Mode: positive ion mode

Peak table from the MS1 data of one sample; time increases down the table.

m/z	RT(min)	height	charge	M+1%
623.622	17.04	5.7e1	-	-
581.582	17.04	5.3e1	-	-
614.547	17.04	5.0e1	-	-
445.316	17.04	3.7e1	-	-
541.430	17.04	1.9e1	-	-
704.684	17.05	6.2e1	-	-
573.493	17.05	5.6e1	-	-
600.533	17.05	5.0e1	-	-
683.628	17.05	4.2e1	-	-
512.510	17.05	4.2e1	-	-
657.595	17.05	3.9e1	-	-
532.479	17.05	3.4e1	-	-
597.614	17.05	3.4e1	-	-
714.647	17.05	3.2e1	-	-
518.464	17.05	2.5e1	-	-
743.677	17.05	2.3e1	-	-
536.511	17.06	6.3e1	-	-
540.541	17.06	5.8e1	-	-
714.663	17.06	5.4e1	-	-
601.533	17.06	4.6e1	-	-
598.525	17.06	4.1e1	-	-
480.448	17.06	3.9e1	-	-
509.469	17.06	3.4e1	-	-
530.464	17.06	3.3e1	-	-
385.288	17.06	3.0e1	-	-
498.504	17.06	2.8e1	-	-
393.293	17.06	2.4e1	-	-
534.494	17.06	5.9e1	-	-
702.653	17.06	5.8e1	-	-
524.510	17.06	5.5e1	-	-
656.600	17.06	5.2e1	-	-
643.579	17.06	5.1e1	-	-
589.538	17.06	5.0e1	-	-
561.501	17.06	4.5e1	-	-
511.489	17.06	2.8e1	-	-
335.276	17.06	1.9e1	-	-
149.021	17.06	1.5e1	-	-
678.499	17.06	1.4e1	-	-
713.658	17.07	3.0e1	-	-
473.348	17.07	2.4e1	-	-
